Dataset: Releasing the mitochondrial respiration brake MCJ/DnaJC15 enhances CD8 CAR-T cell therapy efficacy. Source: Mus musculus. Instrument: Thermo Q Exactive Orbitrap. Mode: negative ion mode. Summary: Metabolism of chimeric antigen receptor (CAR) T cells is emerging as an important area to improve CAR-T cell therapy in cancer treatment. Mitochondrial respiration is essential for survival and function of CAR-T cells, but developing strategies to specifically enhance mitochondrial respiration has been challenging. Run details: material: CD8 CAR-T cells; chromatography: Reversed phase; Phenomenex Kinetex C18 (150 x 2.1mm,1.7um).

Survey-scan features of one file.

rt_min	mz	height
3.08	99.045	6.1e4
3.08	273.134	5.0e4
3.09	595.542	5.8e4
3.09	213.015	6.5e4
3.09	200.002	4.9e4
3.10	704.569	7.4e4
3.10	375.280	6.1e4
3.10	212.999	5.5e4
3.10	321.174	5.4e4
3.10	167.071	5.3e4
3.10	369.259	1.9e5
3.10	303.233	1.3e5
3.10	341.270	7.5e4
3.10	769.502	6.7e4
3.10	521.397	6.3e4
3.10	654.441	5.3e4
3.10	513.355	1.7e5
3.10	91.317	5.0e4
3.11	279.233	5.8e4
3.11	209.118	5.3e4
3.11	488.271	5.4e4
3.12	80.917	4.0e5
3.12	633.529	6.3e4
3.12	366.222	1.6e5
3.12	369.268	8.8e4
3.12	886.552	5.0e4
3.12	349.091	5.0e4
3.13	143.991	5.2e4
3.13	580.360	4.9e4
3.14	341.196	6.5e4
3.14	757.656	5.1e4
3.14	726.544	5.0e4
3.14	311.296	1.5e5
3.14	369.267	9.6e4
3.14	261.057	4.9e4
3.14	255.222	1.2e5
3.15	86.000	8.5e4
3.15	823.645	6.7e4
3.15	138.890	6.6e4
3.15	417.211	5.6e4
3.15	485.271	3.9e5
3.15	79.957	6.2e4
3.15	212.999	5.8e4
3.15	306.196	5.7e4
3.16	135.971	4.7e5
3.16	78.919	4.1e5
3.16	338.240	1.2e5
3.16	790.595	7.5e4
3.16	897.814	5.6e4
3.16	181.051	5.9e4
3.16	257.103	5.8e4
3.17	313.192	2.7e5
3.17	133.992	1.2e5
3.17	730.629	5.0e5
3.17	337.236	4.7e5
3.17	127.948	1.1e5
3.17	315.189	9.6e4
3.17	367.246	6.0e4
3.18	80.917	3.8e5
3.18	65.170	1.4e5
3.18	495.318	1.3e5
3.18	789.592	1.1e5
3.18	293.207	8.5e4
3.18	750.545	7.5e4
3.18	311.175	5.4e4
3.18	561.438	4.6e5
3.18	161.914	4.6e5
3.18	533.455	2.7e5
3.18	351.221	2.3e5
3.18	663.506	1.5e5
3.18	588.528	1.0e5
3.18	261.985	7.6e4
3.18	314.195	6.8e4
3.18	279.164	6.1e4
3.18	597.349	5.5e4
3.18	213.113	5.5e4
3.18	355.158	5.3e4
3.18	618.484	5.0e4
3.19	159.939	5.5e5
3.19	65.059	5.0e5
3.19	301.238	3.9e5
3.19	291.210	2.4e5
3.19	395.293	1.5e5
3.19	317.251	1.2e5
3.19	537.395	8.0e4
3.19	97.328	7.9e4
3.19	73.029	7.0e4
3.19	267.144	6.4e4
3.19	398.258	5.8e4
3.19	654.442	5.5e4
3.19	488.270	5.3e4
3.19	323.220	2.0e5
3.19	155.035	7.0e4
3.19	177.913	6.4e4
3.19	215.129	5.5e4
3.19	223.098	5.2e4
3.19	562.440	1.5e5
3.19	664.508	8.0e4
3.19	321.210	6.3e4
3.19	321.174	5.9e4
3.19	327.164	5.3e4
3.20	571.498	1.4e5
3.20	302.242	8.4e4
3.20	227.129	6.3e4
3.20	393.296	3.5e5
3.20	395.151	1.0e5
3.20	97.328	7.5e4
3.20	572.328	7.2e4
3.20	79.957	6.6e4
3.20	215.051	5.5e4
3.21	118.933	4.8e5
3.21	569.329	3.4e5
3.21	105.960	1.1e5
3.21	153.869	1.1e5
3.21	155.866	8.8e4
3.21	141.019	7.0e4
3.21	183.103	5.1e4
3.21	202.076	5.0e4
3.21	611.544	4.5e5
3.21	351.231	1.8e5
3.21	755.641	9.5e4
3.21	340.210	8.5e4
3.21	857.518	8.0e4
3.21	411.234	7.3e4
3.21	537.489	5.4e4
3.21	134.035	5.0e4
3.21	313.239	5.0e4
3.21	780.518	4.9e4
3.22	139.007	6.1e4
3.22	317.225	6.0e4
3.23	80.975	9.5e4
3.23	97.328	9.2e4
3.23	363.251	5.2e4
3.24	223.098	4.9e4
3.25	343.267	5.1e4
3.26	84.009	5.2e4
3.26	112.955	7.4e4
3.27	313.079	8.5e4
3.27	536.406	8.1e4
3.27	118.970	7.3e4
3.27	163.040	5.0e4
3.27	370.262	5.0e4
3.27	339.327	6.5e4
3.28	141.019	5.6e4
3.28	159.942	1.3e5
3.28	147.019	5.1e4
3.28	119.933	7.2e4
3.28	243.124	6.0e4
3.28	595.370	5.8e4
3.29	389.292	2.3e5
3.29	389.336	5.0e4
3.29	395.275	1.5e5
3.29	389.274	6.2e4
3.29	199.090	5.0e4
3.29	204.967	5.0e4
3.29	140.986	4.9e4
3.30	217.854	3.9e5
3.30	487.268	2.2e5
3.30	538.377	6.1e4
3.30	580.359	5.2e4
3.30	669.299	5.0e4
3.30	417.322	3.8e5
3.30	365.280	8.7e4
3.30	102.957	5.6e4
3.31	513.366	1.4e5
3.31	369.269	1.2e5
3.31	66.010	9.8e4
3.31	407.266	6.3e4
3.31	112.986	6.2e5
3.31	99.926	2.6e5
3.31	207.106	1.2e5
3.31	97.328	9.9e4
3.31	468.290	8.7e4
3.31	403.306	8.2e4
3.32	393.278	4.3e5
3.32	389.330	9.3e4
3.32	572.501	7.4e4
3.32	207.012	6.9e4
3.32	514.359	6.5e4
3.32	680.478	5.8e4
3.32	316.779	5.4e4
3.32	78.986	5.3e4
3.32	398.258	5.0e4
3.32	134.897	9.6e4
3.32	82.972	5.7e4
3.32	656.458	5.6e4
3.32	327.191	5.2e4
3.33	653.459	2.7e5
3.33	365.279	8.5e4
3.33	389.284	6.3e4
3.33	215.051	6.2e4
3.33	618.485	5.2e4
3.33	352.207	5.3e4
3.34	119.947	1.5e5
3.34	600.548	6.6e4
3.34	259.119	5.9e4
3.34	445.372	5.6e4
3.34	91.317	5.0e4
3.34	343.886	5.0e4
3.34	126.965	5.1e5
